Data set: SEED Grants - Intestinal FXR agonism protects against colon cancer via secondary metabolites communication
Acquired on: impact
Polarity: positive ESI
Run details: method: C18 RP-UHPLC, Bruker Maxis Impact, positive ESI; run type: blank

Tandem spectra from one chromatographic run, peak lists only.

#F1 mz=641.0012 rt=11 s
165.1255 <39>,
354.9909 <37>,
373.0915 <43>,
451.8659 <34>,
452.9968 <32>,
496.7051 <32>,
532.0408 <34>,
591.2631 <39>,
602.0146 <100>,
637.9598 <55>

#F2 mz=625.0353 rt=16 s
393.9697 <4>,
415.9729 <3>,
455.9866 <4>,
475.9939 <4>,
477.9887 <7>,
540.0070 <15>,
541.0089 <4>,
558.0167 <4>,
622.0291 <100>,
623.0323 <35>

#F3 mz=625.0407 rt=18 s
393.9705 <4>,
413.9770 <3>,
455.9912 <3>,
475.9919 <4>,
477.9899 <7>,
540.0048 <16>,
541.0107 <4>,
558.0139 <5>,
622.0286 <100>,
623.0322 <35>

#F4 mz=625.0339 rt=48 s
393.9702 <3>,
415.9716 <2>,
455.9882 <3>,
475.9929 <3>,
477.9891 <6>,
540.0065 <13>,
541.0063 <4>,
558.0173 <5>,
622.0292 <100>,
623.0319 <32>

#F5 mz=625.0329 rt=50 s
393.9679 <4>,
413.9760 <3>,
455.9866 <4>,
475.9942 <4>,
477.9897 <7>,
540.0054 <15>,
541.0073 <4>,
558.0182 <5>,
622.0292 <100>,
623.0330 <31>

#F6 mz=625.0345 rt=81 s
331.9546 <2>,
393.9686 <3>,
455.9842 <3>,
475.9932 <4>,
477.9887 <6>,
540.0067 <14>,
541.0075 <3>,
558.0164 <4>,
622.0283 <100>,
623.0322 <36>

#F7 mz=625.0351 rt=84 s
331.9544 <3>,
393.9690 <4>,
455.9893 <3>,
475.9926 <4>,
477.9889 <7>,
540.0060 <16>,
541.0051 <4>,
558.0151 <6>,
622.0291 <100>,
623.0323 <32>

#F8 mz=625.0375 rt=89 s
393.9695 <4>,
413.9772 <2>,
455.9868 <3>,
475.9924 <4>,
477.9889 <6>,
540.0069 <16>,
541.0086 <3>,
558.0153 <5>,
622.0283 <100>,
623.0321 <35>

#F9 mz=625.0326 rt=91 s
331.9531 <2>,
393.9711 <4>,
455.9852 <3>,
475.9944 <3>,
477.9891 <5>,
540.0061 <14>,
541.0090 <3>,
558.0192 <4>,
622.0291 <100>,
623.0318 <32>

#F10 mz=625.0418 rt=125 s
393.9718 <4>,
415.9737 <3>,
455.9894 <3>,
475.9926 <3>,
477.9879 <7>,
540.0040 <15>,
541.0092 <4>,
558.0168 <5>,
622.0287 <100>,
623.0316 <38>

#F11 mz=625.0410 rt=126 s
393.9702 <4>,
413.9803 <3>,
455.9874 <4>,
475.9950 <4>,
477.9873 <6>,
540.0076 <16>,
541.0091 <5>,
558.0159 <5>,
622.0289 <100>,
623.0318 <37>

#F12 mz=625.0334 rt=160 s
393.9682 <3>,
413.9749 <3>,
455.9865 <3>,
475.9925 <3>,
477.9921 <6>,
540.0063 <14>,
541.0078 <3>,
558.0154 <4>,
622.0296 <100>,
623.0316 <36>

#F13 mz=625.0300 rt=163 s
393.9715 <4>,
413.9777 <2>,
455.9868 <2>,
475.9936 <4>,
477.9880 <6>,
540.0055 <16>,
541.0105 <3>,
558.0182 <5>,
622.0289 <100>,
623.0318 <32>

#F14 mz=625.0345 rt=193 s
393.9711 <3>,
413.9764 <2>,
455.9878 <3>,
475.9937 <4>,
477.9885 <5>,
540.0055 <17>,
541.0090 <3>,
558.0162 <4>,
622.0294 <100>,
623.0321 <33>

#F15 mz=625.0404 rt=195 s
331.9514 <2>,
393.9716 <4>,
455.9921 <3>,
475.9920 <5>,
477.9887 <5>,
540.0067 <17>,
541.0076 <4>,
558.0164 <5>,
622.0289 <100>,
623.0327 <38>

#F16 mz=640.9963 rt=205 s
227.0159 <22>,
266.9525 <22>,
279.0278 <24>,
333.9313 <21>,
496.9934 <25>,
499.9969 <23>,
519.1765 <24>,
524.9304 <26>,
602.0231 <100>,
603.0266 <24>

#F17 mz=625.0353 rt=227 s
331.9543 <3>,
393.9715 <4>,
455.9872 <3>,
475.9927 <4>,
477.9891 <5>,
540.0056 <14>,
541.0092 <3>,
558.0133 <4>,
622.0292 <100>,
623.0326 <35>

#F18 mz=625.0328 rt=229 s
393.9698 <3>,
413.9759 <3>,
455.9883 <4>,
475.9927 <4>,
477.9886 <6>,
540.0060 <15>,
541.0099 <4>,
558.0156 <5>,
622.0286 <100>,
623.0322 <32>

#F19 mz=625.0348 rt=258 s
393.9686 <3>,
455.9866 <2>,
475.9923 <3>,
477.9916 <5>,
540.0063 <15>,
541.0070 <3>,
558.0153 <4>,
622.0286 <100>,
623.0318 <32>

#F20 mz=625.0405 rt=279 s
393.9722 <4>,
413.9763 <2>,
455.9869 <3>,
475.9933 <3>,
477.9882 <6>,
540.0054 <14>,
541.0097 <4>,
558.0140 <4>,
622.0292 <100>,
623.0318 <38>

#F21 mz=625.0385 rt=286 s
331.9528 <3>,
393.9696 <5>,
455.9905 <4>,
475.9932 <5>,
477.9918 <6>,
540.0060 <15>,
541.0077 <4>,
558.0175 <4>,
622.0284 <100>,
623.0308 <38>

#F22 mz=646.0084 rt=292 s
150.0613 <6>,
195.1124 <5>,
243.0029 <6>,
249.1172 <5>,
308.1048 <5>,
371.2455 <6>,
433.9345 <6>,
512.1495 <6>,
577.7540 <11>,
644.0126 <100>

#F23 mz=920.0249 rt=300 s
104.0532 <85>,
120.0813 <78>,
159.0860 <70>,
184.0937 <69>,
275.1228 <69>,
299.1960 <100>,
341.1832 <61>,
492.2740 <60>,
515.4777 <71>,
622.3680 <63>

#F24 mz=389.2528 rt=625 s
120.0802 <6>,
136.0871 <6>,
136.9711 <6>,
223.0787 <6>,
232.9599 <5>,
242.8436 <5>,
254.0680 <6>,
265.2814 <7>,
387.2655 <37>,
389.2509 <100>

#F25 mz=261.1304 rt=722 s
133.9903 <6>,
141.0717 <6>,
149.0565 <6>,
164.1435 <6>,
167.0728 <11>,
176.1362 <8>,
189.0858 <7>,
197.1109 <9>,
259.1827 <7>,
261.1290 <100>

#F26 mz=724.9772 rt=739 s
582.0182 <9>,
602.0292 <8>,
637.9493 <6>,
681.9583 <15>,
683.9485 <19>,
685.9446 <8>,
701.9601 <100>,
702.9686 <13>,
703.9604 <36>,
711.9621 <12>

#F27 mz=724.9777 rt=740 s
582.0168 <10>,
637.9462 <5>,
681.9576 <9>,
683.9502 <23>,
685.9503 <6>,
701.9630 <100>,
702.9618 <13>,
703.9581 <40>,
704.9639 <6>,
711.9536 <12>

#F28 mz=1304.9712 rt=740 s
681.9623 <3>,
683.9531 <19>,
685.9470 <9>,
701.9597 <100>,
702.9591 <13>,
703.9590 <45>,
704.9636 <4>,
711.9531 <11>,
713.9508 <3>,
1304.9663 <22>

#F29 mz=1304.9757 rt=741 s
683.9498 <21>,
684.9447 <4>,
685.9545 <8>,
701.9614 <100>,
702.9723 <13>,
703.9568 <44>,
704.9617 <8>,
711.9559 <11>,
713.9576 <4>,
1304.9746 <21>

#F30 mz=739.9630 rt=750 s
540.0002 <32>,
602.0226 <65>,
622.0260 <13>,
647.9573 <14>,
677.9597 <91>,
678.9738 <14>,
695.9764 <100>,
696.9880 <14>,
721.9589 <61>,
739.9658 <56>
